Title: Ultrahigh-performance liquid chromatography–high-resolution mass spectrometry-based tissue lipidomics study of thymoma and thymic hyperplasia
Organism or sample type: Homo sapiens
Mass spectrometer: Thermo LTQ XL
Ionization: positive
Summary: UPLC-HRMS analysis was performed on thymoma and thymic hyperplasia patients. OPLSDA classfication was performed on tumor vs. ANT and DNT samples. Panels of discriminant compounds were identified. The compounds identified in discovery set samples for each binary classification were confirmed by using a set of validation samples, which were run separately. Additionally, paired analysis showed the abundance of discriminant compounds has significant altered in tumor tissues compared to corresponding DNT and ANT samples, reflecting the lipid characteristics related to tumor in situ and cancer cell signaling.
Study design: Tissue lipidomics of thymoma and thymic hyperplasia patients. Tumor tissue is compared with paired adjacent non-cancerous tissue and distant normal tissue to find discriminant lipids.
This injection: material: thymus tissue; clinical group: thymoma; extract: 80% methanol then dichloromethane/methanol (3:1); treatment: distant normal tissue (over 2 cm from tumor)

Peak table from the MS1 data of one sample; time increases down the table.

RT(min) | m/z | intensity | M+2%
8.16 | 802.542 | 4.6e3 | -
8.16 | 735.237 | 3.8e3 | -
8.18 | 734.638 | 4.0e4 | -
8.18 | 734.500 | 3.0e4 | -
8.18 | 198.200 | 2.2e4 | -
8.18 | 772.523 | 1.9e4 | -
8.18 | 735.618 | 1.7e4 | -
8.18 | 794.556 | 1.7e4 | -
8.18 | 735.517 | 1.4e4 | -
8.18 | 734.713 | 1.4e4 | -
8.18 | 734.440 | 1.3e4 | -
8.18 | 734.751 | 1.1e4 | -
8.18 | 731.576 | 9.4e3 | -
8.18 | 839.560 | 7.2e3 | -
8.18 | 186.855 | 7.1e3 | -
8.18 | 283.839 | 4.4e3 | -
8.19 | 760.551 | 5.7e4 | -
8.19 | 730.539 | 7.4e3 | -
8.19 | 731.553 | 7.2e3 | -
8.19 | 338.319 | 5.5e3 | -
8.21 | 283.742 | 3.1e4 | -
8.21 | 198.203 | 2.3e4 | -
8.21 | 760.421 | 1.1e4 | -
8.21 | 338.331 | 1.1e4 | -
8.21 | 734.387 | 1.1e4 | -
8.21 | 762.538 | 8.5e3 | -
8.21 | 780.059 | 7.4e3 | -
8.21 | 863.634 | 5.3e3 | -
8.21 | 236.113 | 5.1e3 | -
8.22 | 760.404 | 1.3e4 | -
8.24 | 768.552 | 5.5e4 | 13
8.24 | 734.612 | 5.0e4 | -
8.24 | 798.539 | 2.4e4 | -
8.24 | 764.595 | 2.3e4 | -
8.24 | 200.077 | 2.0e4 | -
8.24 | 760.703 | 1.9e4 | -
8.24 | 760.457 | 1.8e4 | -
8.24 | 735.533 | 1.2e4 | -
8.24 | 800.299 | 1.1e4 | -
8.24 | 761.482 | 1.0e4 | -
8.24 | 760.893 | 8.3e3 | -
8.24 | 198.123 | 5.1e3 | -
8.24 | 719.579 | 4.6e3 | -
8.24 | 1142.286 | 4.2e3 | -
8.25 | 760.440 | 1.8e4 | -
8.25 | 761.490 | 1.4e4 | -
8.25 | 762.633 | 1.2e4 | -
8.25 | 760.826 | 1.1e4 | -
8.25 | 399.769 | 9.6e3 | -
8.25 | 1143.923 | 8.0e3 | -
8.25 | 738.590 | 7.8e3 | -
8.25 | 944.539 | 7.7e3 | -
8.25 | 190.274 | 6.7e3 | -
8.25 | 772.077 | 6.6e3 | -
8.25 | 191.086 | 5.7e3 | -
8.27 | 564.534 | 3.2e4 | -
8.27 | 761.653 | 2.1e4 | -
8.27 | 190.400 | 1.4e4 | -
8.27 | 876.552 | 1.3e4 | -
8.27 | 760.344 | 1.3e4 | -
8.27 | 760.382 | 1.2e4 | -
8.27 | 760.357 | 1.1e4 | -
8.27 | 844.535 | 1.0e4 | -
8.27 | 779.557 | 9.1e3 | -
8.27 | 916.545 | 8.7e3 | -
8.27 | 732.555 | 5.9e3 | -
8.28 | 190.149 | 2.5e4 | -
8.28 | 761.513 | 2.1e4 | -
8.28 | 761.528 | 1.7e4 | -
8.28 | 761.671 | 1.5e4 | -
8.28 | 761.438 | 1.1e4 | -
8.28 | 760.328 | 1.0e4 | -
8.28 | 760.341 | 9.8e3 | -
8.28 | 810.436 | 8.8e3 | -
8.28 | 811.700 | 7.4e3 | -
8.28 | 761.187 | 6.0e3 | -
8.28 | 763.027 | 6.0e3 | -
8.28 | 700.546 | 5.9e3 | -
8.28 | 791.560 | 5.3e3 | -
8.28 | 766.715 | 4.4e3 | -
8.30 | 810.518 | 1.4e4 | -
8.30 | 384.337 | 1.3e4 | -
8.30 | 839.624 | 1.1e4 | -
8.30 | 761.450 | 1.1e4 | -
8.30 | 273.494 | 9.5e3 | -
8.30 | 966.411 | 9.2e3 | -
8.30 | 771.575 | 7.2e3 | -
8.31 | 810.567 | 5.5e4 | 17
8.31 | 810.633 | 5.0e4 | -
8.31 | 810.644 | 3.8e4 | -
8.31 | 811.632 | 3.0e4 | -
8.31 | 810.504 | 1.6e4 | -
8.31 | 198.288 | 6.5e3 | -
8.33 | 760.539 | 4.5e4 | -
8.33 | 760.637 | 3.9e4 | 28
8.33 | 760.675 | 2.4e4 | -
8.33 | 810.552 | 2.4e4 | -
8.33 | 810.696 | 1.3e4 | -
8.33 | 760.285 | 9.0e3 | -
8.33 | 930.605 | 8.4e3 | -
8.33 | 810.733 | 8.1e3 | -
8.33 | 724.546 | 7.7e3 | -
8.33 | 424.777 | 7.0e3 | -
8.33 | 130.086 | 6.7e3 | -
8.33 | 196.252 | 5.3e3 | -
8.33 | 966.561 | 4.5e3 | -
8.33 | 180.102 | 4.1e3 | -
8.34 | 760.522 | 4.0e4 | -
8.34 | 832.580 | 3.1e4 | -
8.34 | 760.496 | 2.5e4 | -
8.34 | 795.572 | 1.4e4 | -
8.34 | 761.468 | 6.7e3 | -
8.34 | 283.019 | 6.5e3 | -
8.34 | 613.183 | 6.2e3 | -
8.34 | 760.856 | 5.8e3 | -
8.34 | 388.393 | 4.6e3 | -
8.34 | 172.133 | 4.6e3 | -
8.36 | 757.623 | 4.2e4 | -
8.36 | 760.448 | 1.6e4 | -
8.36 | 848.556 | 1.6e4 | -
8.36 | 202.653 | 1.5e4 | -
8.36 | 811.673 | 1.3e4 | -
8.36 | 811.544 | 1.2e4 | -
8.36 | 429.518 | 1.2e4 | -
8.36 | 706.575 | 1.0e4 | -
8.36 | 761.688 | 9.7e3 | -
8.36 | 760.811 | 9.5e3 | -
8.36 | 202.904 | 6.6e3 | -
8.36 | 198.126 | 6.5e3 | -
8.36 | 797.587 | 6.1e3 | -
8.36 | 241.606 | 6.1e3 | -
8.38 | 738.544 | 3.6e4 | -
8.38 | 783.637 | 2.5e4 | -
8.38 | 760.425 | 9.6e3 | -
8.38 | 784.566 | 7.6e3 | -
8.38 | 813.546 | 5.0e3 | -
8.38 | 385.341 | 5.0e3 | -
8.38 | 994.557 | 4.4e3 | -
8.38 | 607.376 | 4.2e3 | -
8.39 | 794.570 | 3.8e4 | -
8.39 | 811.572 | 2.4e4 | -
8.39 | 804.567 | 1.0e4 | -
8.39 | 772.610 | 9.7e3 | -
8.39 | 655.469 | 9.3e3 | -
8.39 | 926.569 | 9.0e3 | -
8.39 | 761.501 | 8.5e3 | -
8.39 | 786.527 | 6.5e3 | -
8.39 | 1047.796 | 4.9e3 | -
8.39 | 1010.536 | 4.7e3 | -
8.39 | 524.642 | 4.5e3 | -
8.39 | 384.323 | 4.4e3 | -
8.39 | 792.822 | 4.2e3 | -
8.41 | 810.672 | 2.5e4 | -
8.41 | 932.623 | 8.3e3 | -
8.41 | 810.738 | 7.0e3 | -
8.41 | 810.458 | 6.6e3 | -
8.41 | 904.606 | 4.7e3 | -
8.42 | 810.541 | 2.3e4 | -
8.42 | 584.580 | 1.4e4 | -
8.42 | 786.651 | 7.2e3 | -
8.42 | 836.541 | 6.6e3 | -
8.42 | 134.987 | 4.5e3 | -
8.44 | 200.081 | 1.8e4 | -
8.44 | 662.571 | 1.7e4 | -
8.44 | 663.574 | 1.2e4 | -
8.44 | 238.095 | 1.2e4 | -
8.44 | 639.495 | 1.1e4 | -
8.44 | 383.335 | 7.4e3 | -
8.44 | 565.539 | 5.6e3 | -
8.44 | 761.504 | 5.4e3 | -
8.44 | 613.479 | 4.4e3 | -
8.45 | 810.568 | 3.5e4 | -
8.45 | 796.621 | 2.3e4 | 17
8.45 | 786.550 | 8.3e3 | -
8.45 | 761.657 | 7.8e3 | -
8.45 | 731.627 | 7.7e3 | -
8.45 | 726.526 | 4.5e3 | -
8.47 | 520.507 | 2.7e4 | -
8.47 | 811.683 | 6.1e3 | -
8.47 | 966.383 | 6.0e3 | -
8.47 | 385.359 | 4.1e3 | -
8.48 | 787.631 | 1.0e4 | -
8.48 | 786.674 | 6.0e3 | -
8.48 | 943.838 | 5.8e3 | -
8.48 | 102.129 | 5.7e3 | -
8.50 | 583.577 | 3.7e4 | -
8.50 | 384.335 | 1.7e4 | -
8.50 | 735.544 | 1.3e4 | -
8.50 | 429.392 | 7.3e3 | -
8.50 | 445.399 | 4.7e3 | -
8.51 | 608.524 | 4.6e4 | -
8.51 | 151.061 | 4.1e3 | -
8.51 | 100.112 | 4.1e3 | -
8.51 | 413.382 | 3.8e3 | -
8.53 | 760.500 | 7.7e3 | -
8.53 | 110.060 | 4.9e3 | -
8.53 | 415.389 | 4.6e3 | -
8.55 | 103.123 | 2.0e4 | -
8.55 | 760.541 | 1.5e4 | -
8.55 | 734.529 | 1.2e4 | -
8.55 | 782.604 | 9.3e3 | -
8.55 | 114.091 | 6.9e3 | -
8.55 | 760.473 | 6.2e3 | -
8.55 | 1046.793 | 5.8e3 | -
8.55 | 734.669 | 4.9e3 | -
8.55 | 142.026 | 4.7e3 | -
8.55 | 388.393 | 4.3e3 | -
8.55 | 237.112 | 4.2e3 | -
8.56 | 734.551 | 3.1e4 | -
8.56 | 863.632 | 7.8e3 | -
8.56 | 818.603 | 7.4e3 | -
8.56 | 130.086 | 5.1e3 | -
8.56 | 762.566 | 4.9e3 | -
8.56 | 494.564 | 4.8e3 | -
8.56 | 241.598 | 4.8e3 | -
8.56 | 259.966 | 4.6e3 | -
8.56 | 166.086 | 4.5e3 | -
8.56 | 443.420 | 4.5e3 | -
8.56 | 339.337 | 4.1e3 | -
8.56 | 944.847 | 4.1e3 | -
8.56 | 760.389 | 4.0e3 | -
8.56 | 352.321 | 4.0e3 | -
8.58 | 734.622 | 1.4e4 | -
8.58 | 734.514 | 1.3e4 | -
8.58 | 756.590 | 1.1e4 | -
8.58 | 115.122 | 9.8e3 | -
8.58 | 221.060 | 6.1e3 | -
8.58 | 734.475 | 5.1e3 | -
8.58 | 171.067 | 4.2e3 | -
8.59 | 818.521 | 5.9e3 | -
8.59 | 734.465 | 5.8e3 | -
8.59 | 735.640 | 5.4e3 | -
8.59 | 268.076 | 4.2e3 | -
8.61 | 734.656 | 6.6e3 | -
8.61 | 561.504 | 5.4e3 | -
8.62 | 236.113 | 5.0e3 | -
8.62 | 125.071 | 4.5e3 | -
8.62 | 305.303 | 4.2e3 | -
8.64 | 812.632 | 1.5e4 | -
8.64 | 906.605 | 9.1e3 | -
8.64 | 773.589 | 5.5e3 | -
8.64 | 734.703 | 4.6e3 | -
8.66 | 537.535 | 4.9e4 | -
8.66 | 582.592 | 2.0e4 | -
8.66 | 275.212 | 5.2e3 | -
8.67 | 180.102 | 4.4e3 | -
8.67 | 413.381 | 4.2e3 | -
8.69 | 862.629 | 1.2e4 | -
8.69 | 760.665 | 9.1e3 | -
8.69 | 385.341 | 6.0e3 | -
8.69 | 794.552 | 3.9e3 | -
8.70 | 692.522 | 1.6e4 | -
8.70 | 761.560 | 1.6e4 | -
8.70 | 735.547 | 9.9e3 | -
8.70 | 760.487 | 7.0e3 | -
8.72 | 338.331 | 1.2e4 | -
8.72 | 786.923 | 7.2e3 | -
8.72 | 874.575 | 6.4e3 | -
8.72 | 786.355 | 5.7e3 | -
8.72 | 338.321 | 4.5e3 | -
8.73 | 786.560 | 6.1e4 | 9
8.73 | 786.654 | 3.9e4 | -
8.73 | 786.701 | 2.2e4 | -
8.73 | 786.495 | 1.7e4 | -
8.73 | 786.759 | 1.1e4 | -
8.73 | 786.440 | 9.8e3 | -
8.73 | 429.500 | 8.7e3 | -
8.73 | 787.719 | 8.0e3 | -
8.73 | 429.371 | 6.5e3 | -
8.73 | 786.905 | 6.3e3 | -
8.73 | 413.279 | 3.9e3 | -
8.75 | 787.670 | 2.6e4 | -
8.75 | 870.551 | 1.2e4 | -
8.75 | 760.639 | 9.4e3 | -
8.75 | 786.825 | 9.2e3 | -
8.75 | 810.671 | 8.9e3 | -
8.75 | 338.326 | 7.1e3 | -
8.75 | 780.062 | 7.0e3 | -
8.75 | 618.478 | 6.1e3 | -
8.75 | 384.323 | 5.9e3 | -
8.75 | 194.060 | 4.8e3 | -
8.76 | 196.653 | 2.0e4 | -
8.76 | 970.554 | 1.1e4 | -
8.76 | 786.397 | 9.5e3 | -
8.76 | 786.856 | 8.7e3 | -
8.76 | 196.904 | 8.7e3 | -
8.76 | 787.747 | 7.6e3 | -
8.76 | 786.817 | 7.0e3 | -
8.76 | 786.289 | 5.9e3 | -
8.76 | 761.663 | 5.3e3 | -
8.76 | 196.778 | 5.2e3 | -
8.76 | 812.586 | 4.8e3 | -
8.78 | 840.572 | 2.1e4 | -
8.78 | 764.558 | 1.2e4 | -
8.78 | 942.560 | 1.0e4 | -
8.78 | 760.512 | 9.5e3 | -
8.78 | 805.572 | 8.4e3 | -
8.78 | 786.343 | 6.2e3 | -
8.78 | 764.638 | 5.9e3 | -
8.78 | 797.591 | 5.8e3 | -
8.78 | 734.500 | 5.7e3 | -
8.78 | 552.535 | 5.2e3 | -
8.80 | 902.567 | 1.7e4 | -
8.80 | 824.554 | 1.5e4 | -
8.80 | 412.777 | 1.4e4 | -
8.80 | 810.567 | 1.4e4 | -
8.80 | 538.535 | 7.6e3 | -
8.80 | 1169.939 | 7.3e3 | -
8.80 | 787.467 | 5.9e3 | -
8.81 | 812.633 | 1.6e4 | -
8.81 | 786.879 | 6.6e3 | -
8.81 | 142.026 | 5.0e3 | -
8.83 | 734.599 | 1.7e4 | -
8.83 | 810.642 | 1.6e4 | -
8.83 | 786.322 | 7.1e3 | -
8.83 | 815.625 | 7.1e3 | -
8.83 | 762.615 | 6.9e3 | -
8.83 | 788.662 | 4.5e3 | -
8.84 | 787.630 | 4.4e4 | -
8.84 | 786.725 | 1.7e4 | -
8.84 | 786.484 | 1.4e4 | -
8.84 | 788.573 | 8.9e3 | -
8.84 | 811.631 | 8.8e3 | -
8.84 | 577.496 | 4.4e3 | -
8.86 | 760.566 | 4.3e4 | -
8.86 | 786.516 | 2.0e4 | -
8.86 | 790.610 | 1.9e4 | -
8.86 | 714.542 | 1.9e4 | -
8.86 | 384.335 | 1.5e4 | -
8.86 | 728.603 | 9.5e3 | -
8.86 | 812.542 | 8.4e3 | -
8.86 | 241.593 | 4.5e3 | -
8.87 | 786.543 | 2.1e4 | -
8.87 | 810.646 | 1.6e4 | -
8.87 | 800.308 | 8.3e3 | -
8.87 | 655.469 | 7.9e3 | -
8.87 | 768.627 | 7.7e3 | -
8.87 | 168.123 | 4.7e3 | -
8.87 | 786.386 | 4.7e3 | -
8.87 | 562.516 | 4.1e3 | -
8.89 | 809.650 | 1.7e4 | -
8.89 | 429.494 | 9.1e3 | -
8.89 | 429.367 | 7.4e3 | -
8.89 | 796.585 | 5.4e3 | -
8.89 | 205.086 | 3.9e3 | -
8.90 | 768.513 | 1.5e4 | -
8.90 | 356.316 | 9.9e3 | -
8.90 | 966.359 | 7.1e3 | -
8.90 | 797.051 | 6.3e3 | -
8.90 | 198.125 | 4.7e3 | -
8.90 | 740.522 | 4.3e3 | -
8.90 | 141.113 | 4.1e3 | -
8.92 | 198.208 | 2.0e4 | -
8.92 | 790.533 | 2.0e4 | -
8.92 | 796.573 | 1.6e4 | -
8.92 | 658.539 | 1.6e4 | -
8.92 | 200.081 | 1.1e4 | -
8.92 | 769.526 | 9.0e3 | -
8.92 | 766.574 | 7.1e3 | -
8.92 | 853.507 | 4.8e3 | -
8.92 | 585.593 | 4.3e3 | -
8.92 | 876.550 | 4.3e3 | -
8.92 | 871.554 | 4.2e3 | -
8.93 | 786.575 | 4.7e4 | -
8.93 | 882.604 | 9.1e3 | -
8.93 | 884.521 | 7.5e3 | -
8.93 | 745.622 | 6.8e3 | -
8.93 | 192.141 | 6.2e3 | -
8.93 | 972.495 | 5.7e3 | -
8.93 | 618.473 | 5.2e3 | -
8.93 | 766.538 | 4.9e3 | -
8.93 | 198.289 | 4.0e3 | -
8.95 | 198.206 | 1.8e4 | -
8.95 | 786.546 | 1.7e4 | -
8.95 | 660.556 | 5.5e3 | -
8.95 | 577.487 | 4.9e3 | -
8.95 | 796.550 | 4.3e3 | -
8.97 | 627.516 | 7.2e3 | -
8.97 | 551.630 | 5.4e3 | -
8.97 | 123.091 | 5.0e3 | -
8.97 | 768.646 | 4.6e3 | -
8.97 | 768.658 | 4.5e3 | -
8.98 | 627.503 | 7.8e3 | -
8.98 | 856.528 | 5.7e3 | -
8.98 | 768.464 | 5.3e3 | -
8.98 | 883.609 | 4.8e3 | -
8.98 | 138.091 | 4.8e3 | -
8.98 | 275.212 | 4.1e3 | -
9.00 | 852.504 | 6.5e3 | -
9.01 | 820.619 | 1.9e4 | -
9.01 | 744.573 | 6.9e3 | -
9.01 | 758.608 | 4.2e3 | -
9.03 | 550.627 | 1.2e4 | -
9.03 | 338.333 | 6.5e3 | -
9.03 | 429.392 | 6.2e3 | -
9.03 | 385.342 | 5.9e3 | -
9.04 | 429.373 | 4.6e3 | -
9.06 | 735.626 | 6.6e3 | -
9.06 | 761.561 | 5.3e3 | -
9.06 | 151.097 | 4.6e3 | -
